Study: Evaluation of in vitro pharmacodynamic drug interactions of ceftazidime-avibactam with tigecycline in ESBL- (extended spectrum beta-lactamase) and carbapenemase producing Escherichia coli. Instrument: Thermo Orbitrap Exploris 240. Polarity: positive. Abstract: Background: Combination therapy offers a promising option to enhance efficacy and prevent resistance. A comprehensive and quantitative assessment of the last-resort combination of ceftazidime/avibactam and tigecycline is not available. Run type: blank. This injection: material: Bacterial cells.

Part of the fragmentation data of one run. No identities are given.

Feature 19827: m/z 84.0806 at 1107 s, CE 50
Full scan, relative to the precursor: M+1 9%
56.0495 30
84.0807 100

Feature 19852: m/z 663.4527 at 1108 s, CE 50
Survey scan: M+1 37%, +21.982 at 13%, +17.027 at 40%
101.0030 31
103.9296 26
327.0786 84
383.1438 26
439.2039 66
495.2666 100

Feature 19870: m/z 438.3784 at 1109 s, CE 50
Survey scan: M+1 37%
58.7876 26
81.2656 31
109.4659 25
215.1425 33
228.4011 100
228.4331 91
230.4875 29

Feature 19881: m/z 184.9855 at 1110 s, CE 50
43.8263 78
49.9723 95
59.5320 88
82.1204 85
90.4555 100
159.1394 87

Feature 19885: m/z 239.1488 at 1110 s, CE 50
94.2703 52
96.7285 52
100.3464 47
140.7309 53
202.1072 62
228.4285 100

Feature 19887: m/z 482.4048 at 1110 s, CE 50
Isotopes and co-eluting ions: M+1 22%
53.0635 29
62.6264 28
100.0345 32
189.4099 34
228.4271 100

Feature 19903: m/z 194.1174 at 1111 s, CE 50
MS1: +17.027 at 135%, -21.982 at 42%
66.3902 99
126.5527 90
136.4349 100

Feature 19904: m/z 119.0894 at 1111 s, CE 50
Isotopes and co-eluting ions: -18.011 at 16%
48.7168 100
81.6499 91

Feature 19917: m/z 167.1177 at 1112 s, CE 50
105.9565 36
121.0846 100
128.0692 39
167.1185 44

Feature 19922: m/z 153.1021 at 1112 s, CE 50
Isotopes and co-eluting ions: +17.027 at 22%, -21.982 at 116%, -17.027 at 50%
42.2855 67
47.2927 64
47.9709 61
51.7841 57
84.8242 62
92.9178 67
153.1030 100

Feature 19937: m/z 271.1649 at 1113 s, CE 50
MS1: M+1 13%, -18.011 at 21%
110.3284 26
228.4021 100
228.4347 83

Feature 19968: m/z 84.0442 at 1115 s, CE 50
56.0496 71
84.0445 100

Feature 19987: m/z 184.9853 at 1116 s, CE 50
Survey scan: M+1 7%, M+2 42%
50.8774 97
53.1549 98
53.6815 91
92.1240 100

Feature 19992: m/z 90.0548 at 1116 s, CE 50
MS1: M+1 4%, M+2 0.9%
44.0494 100
90.0552 5

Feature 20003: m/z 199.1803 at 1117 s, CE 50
46.2756 97
58.4861 98
72.2753 100

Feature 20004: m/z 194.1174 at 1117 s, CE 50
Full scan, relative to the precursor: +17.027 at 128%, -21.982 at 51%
60.5990 82
60.6104 87
75.0948 91
96.6706 100
108.7517 94

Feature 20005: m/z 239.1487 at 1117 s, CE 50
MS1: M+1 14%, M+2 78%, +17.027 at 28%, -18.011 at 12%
72.9043 10
77.0579 12
84.3043 11
150.2531 10
184.0289 12
228.4169 100

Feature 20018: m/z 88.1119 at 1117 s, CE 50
40.5927 77
44.3314 73
46.0650 100
46.4930 86
50.6913 79
72.7015 71

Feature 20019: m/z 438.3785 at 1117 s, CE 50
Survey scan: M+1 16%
62.2456 41
66.3387 46
66.4666 47
69.7697 42
70.5602 47
82.1106 53
102.2034 42
108.3231 42
127.1620 42
228.4105 100
228.4350 58

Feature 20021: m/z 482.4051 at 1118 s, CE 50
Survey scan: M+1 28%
56.9190 78
90.9672 85
226.0900 100
431.0674 82

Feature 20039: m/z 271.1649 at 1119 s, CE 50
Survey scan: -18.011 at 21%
51.4418 15
57.5699 13
93.6893 14
167.5565 17
228.4245 100

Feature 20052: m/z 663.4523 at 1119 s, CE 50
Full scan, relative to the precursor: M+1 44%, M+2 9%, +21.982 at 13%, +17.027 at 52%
191.9119 32
267.3003 28
327.0777 94
383.1418 40
439.2031 71
495.2655 100

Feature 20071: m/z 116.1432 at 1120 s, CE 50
70.0650 100

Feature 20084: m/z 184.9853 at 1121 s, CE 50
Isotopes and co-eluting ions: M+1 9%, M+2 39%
46.8745 76
56.7925 85
57.6264 92
67.0377 100
80.4923 92
131.1987 87
134.2638 93

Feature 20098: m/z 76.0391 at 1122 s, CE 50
45.4348 100

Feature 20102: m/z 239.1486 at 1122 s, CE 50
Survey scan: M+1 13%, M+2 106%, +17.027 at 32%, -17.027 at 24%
56.9857 24
66.1524 21
99.8486 24
134.1368 25
148.2394 23
188.1293 21
223.5219 22
228.4066 100

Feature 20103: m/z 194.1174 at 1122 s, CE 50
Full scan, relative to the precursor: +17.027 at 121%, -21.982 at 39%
47.7662 55
52.1985 54
55.8128 51
58.0650 58
73.3498 59
103.6617 63
127.4494 61
135.0442 100
174.0602 59

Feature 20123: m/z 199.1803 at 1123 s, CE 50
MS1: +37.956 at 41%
135.4327 98
167.3167 93
169.1711 100

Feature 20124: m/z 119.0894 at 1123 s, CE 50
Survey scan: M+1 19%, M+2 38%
52.8760 87
56.1208 89
58.0934 100
68.9581 74
75.7671 74

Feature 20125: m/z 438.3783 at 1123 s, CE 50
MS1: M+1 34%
55.7741 66
77.3023 61
88.3956 65
117.6270 59
188.0596 71
228.4058 100
294.4257 56
